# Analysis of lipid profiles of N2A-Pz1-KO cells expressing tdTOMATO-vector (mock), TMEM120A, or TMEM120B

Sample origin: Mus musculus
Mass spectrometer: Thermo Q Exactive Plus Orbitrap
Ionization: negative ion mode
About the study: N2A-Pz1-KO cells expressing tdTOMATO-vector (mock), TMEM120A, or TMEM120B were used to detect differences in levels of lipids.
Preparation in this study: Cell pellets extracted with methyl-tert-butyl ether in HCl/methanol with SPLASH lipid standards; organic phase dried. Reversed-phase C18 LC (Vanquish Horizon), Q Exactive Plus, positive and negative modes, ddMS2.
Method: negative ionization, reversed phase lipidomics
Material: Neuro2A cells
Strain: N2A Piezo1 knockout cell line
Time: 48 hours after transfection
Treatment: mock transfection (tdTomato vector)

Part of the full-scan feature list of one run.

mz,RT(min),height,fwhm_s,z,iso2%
461.2670,9.43,6.5e4,10,-,-
1103.6322,9.43,5.2e4,5,-,-
818.3096,9.43,4.3e4,4,-,-
608.2963,9.44,3.3e5,18,-,-
265.1637,9.44,2.1e5,18,-,-
223.1703,9.44,1.8e5,9,1,-
443.2626,9.44,1.0e5,11,-,-
318.2139,9.44,5.4e4,10,-,-
404.1423,9.44,4.4e4,10,-,-
430.3536,9.44,4.3e4,20,-,-
475.2889,9.45,2.2e5,12,-,-
1047.6435,9.45,1.1e5,5,1,-
319.2102,9.45,9.7e4,9,-,-
745.3717,9.45,9.0e4,9,-,-
402.2714,9.45,5.7e4,10,-,-
640.3465,9.45,5.2e4,15,-,-
409.0874,9.45,4.4e4,20,-,-
1157.6991,9.45,8.7e4,6,1,-
578.3104,9.45,7.3e4,9,-,-
643.3806,9.45,7.2e4,19,-,-
669.4081,9.45,4.7e4,3,-,-
293.2122,9.45,4.4e4,4,-,-
721.5226,9.46,5.9e4,12,-,-
309.1738,9.46,5.6e4,12,-,-
763.3285,9.46,5.5e4,7,-,-
339.2447,9.46,4.7e4,6,-,-
1101.7132,9.47,1.7e5,7,-,-
405.1360,9.47,8.4e4,8,-,-
555.2853,9.47,5.3e4,6,-,-
273.9764,9.47,4.9e4,9,-,-
428.3380,9.48,9.9e4,12,1,-
402.1454,9.48,5.7e4,6,-,-
303.2016,9.48,5.1e4,5,-,-
1019.6350,9.48,5.1e4,3,-,-
284.1477,9.48,4.9e4,10,-,-
363.1762,9.49,2.1e5,7,-,-
720.5190,9.49,1.5e5,6,-,-
579.3066,9.49,1.3e5,12,-,-
530.3011,9.49,1.1e5,10,-,-
262.1871,9.49,4.8e4,3,-,-
397.2593,9.49,4.6e4,9,-,-
884.5275,9.49,4.2e4,5,-,-
558.3141,9.49,4.2e4,5,-,-
548.4161,9.50,2.8e5,11,1,-
546.2807,9.50,2.6e5,11,1,-
403.1391,9.50,2.4e5,14,-,-
295.1580,9.50,2.0e5,10,-,-
260.1914,9.50,1.5e5,10,-,-
694.5039,9.50,1.3e5,8,-,-
399.2557,9.50,1.2e5,12,-,-
628.2840,9.50,8.6e4,12,-,-
730.3869,9.50,4.3e4,4,-,-
343.1887,9.50,4.2e4,8,-,-
259.1913,9.51,1.2e5,9,-,-
437.1188,9.51,7.0e4,10,-,-
572.2970,9.51,6.2e4,8,-,-
592.3613,9.51,5.3e4,14,-,-
419.2413,9.51,4.4e4,7,-,-
421.3297,9.51,4.2e4,5,-,-
201.1770,9.52,2.6e5,10,-,-
445.1793,9.52,9.3e4,8,-,-
574.3148,9.52,9.2e4,9,-,-
1045.6498,9.52,5.8e4,7,-,-
518.4056,9.52,5.3e4,11,-,-
213.1495,9.52,5.0e4,8,-,-
221.0463,9.52,4.2e4,4,-,-
737.3885,9.52,1.2e5,10,-,-
281.2481,9.52,1.0e5,33,-,-
534.2807,9.52,8.9e4,5,-,-
802.5233,9.52,4.6e4,5,-,-
467.2776,9.53,9.3e4,12,-,-
303.2020,9.53,8.1e4,6,-,-
374.2015,9.53,4.8e4,7,-,-
401.1420,9.54,2.6e5,12,-,-
248.0800,9.54,8.7e4,4,-,-
233.0816,9.54,7.6e4,5,-,-
390.2680,9.54,6.7e4,9,-,-
1055.6304,9.54,6.4e4,10,1,-
478.6227,9.54,5.8e4,6,-,-
421.2723,9.54,5.1e4,17,-,-
253.1445,9.54,4.2e4,15,-,-
335.2171,9.55,2.6e5,11,-,-
466.1347,9.55,1.3e5,12,1,-
399.3477,9.55,9.9e4,9,-,-
442.2663,9.55,8.3e4,12,-,-
538.3142,9.55,7.8e4,12,-,-
225.1495,9.55,5.4e4,4,-,-
1027.5795,9.55,5.3e4,12,-,-
298.2466,9.56,2.2e5,12,-,-
396.2156,9.56,1.8e5,8,1,40
1005.5980,9.56,1.7e5,7,1,-
537.3189,9.56,1.6e5,18,-,-
464.1379,9.56,1.6e5,9,-,-
1003.5800,9.56,1.5e5,5,1,-
365.2365,9.56,1.1e5,8,-,-
477.9621,9.56,1.1e5,16,-,-
439.1158,9.56,9.0e4,7,-,-
232.0852,9.56,6.3e4,10,-,-
709.4303,9.56,5.8e4,12,-,-
727.3678,9.56,5.8e4,5,-,-
1078.6248,9.56,5.8e4,4,-,-
955.5831,9.56,5.8e4,4,1,-
516.3091,9.56,5.3e4,5,-,-
229.9694,9.56,4.6e4,26,-,-
339.1393,9.56,4.4e4,12,-,-
738.3919,9.56,4.4e4,9,-,-
388.1551,9.56,4.2e4,13,-,-
235.1703,9.57,1.0e5,8,-,-
239.1289,9.57,1.0e5,6,-,-
305.2016,9.57,9.0e4,10,-,-
356.1865,9.57,7.2e4,10,-,-
636.2826,9.57,6.2e4,21,-,-
931.5813,9.57,6.0e4,5,-,-
644.3054,9.57,5.3e4,22,-,-
321.2432,9.57,4.5e4,15,-,-
522.3000,9.58,1.3e5,4,-,-
664.4185,9.58,1.3e5,10,1,-
288.0305,9.58,9.2e4,10,-,-
285.2433,9.58,7.9e4,4,-,-
313.2383,9.58,7.6e4,19,-,-
379.2238,9.58,5.4e4,11,-,-
769.4167,9.58,5.0e4,15,-,-
1004.6073,9.58,4.2e4,3,-,-
669.4081,9.58,1.2e5,11,-,-
726.4570,9.58,9.1e4,6,-,-
541.2890,9.58,8.6e4,4,-,-
377.2269,9.58,8.3e4,13,-,-
371.1936,9.58,8.3e4,7,-,-
506.3059,9.58,6.2e4,11,-,-
724.3810,9.58,5.2e4,20,-,-
586.3991,9.60,1.8e5,10,-,-
1001.6513,9.60,1.6e5,11,1,-
585.3000,9.60,1.5e5,18,-,-
369.1966,9.60,1.2e5,6,-,-
573.3903,9.60,8.7e4,5,-,-
538.3227,9.60,6.1e4,12,-,-
1105.6479,9.60,5.3e4,10,-,-
1023.6444,9.61,2.0e5,11,1,31
556.3174,9.61,1.3e5,11,-,-
642.3772,9.61,1.2e5,11,-,-
490.2806,9.61,1.0e5,13,-,-
1082.6520,9.61,9.1e4,16,-,-
403.2678,9.61,7.3e4,10,-,-
712.4412,9.61,7.1e4,6,-,-
627.3415,9.61,4.9e4,16,-,-
558.3144,9.61,4.8e4,8,-,-
579.9180,9.62,4.1e4,9,-,-
506.3248,9.63,2.8e5,21,1,-
361.2594,9.63,2.3e5,10,1,-
375.2366,9.63,8.0e4,8,-,-
336.2203,9.63,6.2e4,12,-,-
667.3027,9.63,4.8e4,12,-,-
670.4117,9.63,4.8e4,10,-,-
351.2538,9.63,4.4e4,9,-,-
550.3143,9.64,2.8e5,18,1,-
744.3686,9.64,2.4e5,9,-,-
1101.7134,9.64,2.0e5,9,1,-
257.2122,9.64,1.0e5,19,-,-
409.2626,9.64,6.6e4,12,-,-
232.0488,9.64,5.4e4,18,-,-
501.3065,9.64,9.6e4,16,-,-
648.3496,9.64,8.0e4,15,-,-
367.1624,9.64,5.6e4,15,-,-
410.3275,9.64,5.5e4,10,-,-
293.1756,9.64,4.7e4,21,-,-
583.3360,9.65,1.0e5,18,-,-
409.2357,9.65,4.5e4,12,-,-
1081.6489,9.66,1.6e5,16,-,-
666.2992,9.66,9.8e4,24,-,-
365.1654,9.66,8.0e4,11,-,-
744.4024,9.66,7.9e4,10,-,-
756.4693,9.66,5.5e4,4,-,-
727.3680,9.66,5.3e4,3,-,-
553.3122,9.68,1.3e5,7,-,-
387.2902,9.68,8.6e4,11,-,-
483.3324,9.68,6.1e4,10,-,-
743.3990,9.69,1.8e5,10,-,-
213.1496,9.69,6.5e4,7,-,-
470.2547,9.69,5.3e4,20,-,-
206.0069,9.69,5.1e4,8,-,-
469.0293,9.69,5.1e4,7,-,-
1108.7573,9.69,4.2e4,6,-,-
367.0386,9.69,4.2e4,3,-,-
798.4507,9.69,4.2e4,9,-,-
554.3099,9.71,6.4e4,7,-,-
237.0377,9.71,5.2e4,34,-,-
232.0487,9.71,4.9e4,6,-,-
493.3126,9.71,4.4e4,4,-,-
797.4474,9.71,8.5e4,16,-,-
619.2907,9.71,6.0e4,5,-,-
234.9757,9.71,4.7e4,20,-,-
339.2538,9.71,4.2e4,11,-,-
453.2889,9.71,4.2e4,11,-,-
979.5805,9.72,3.0e5,10,1,-
226.0576,9.72,2.0e5,91,-,-
241.1445,9.72,6.7e4,20,-,-
1163.6492,9.72,6.2e4,12,-,-
530.2879,9.72,5.0e4,8,-,-
253.1445,9.72,5.0e4,8,-,-
564.2747,9.72,4.4e4,15,-,-
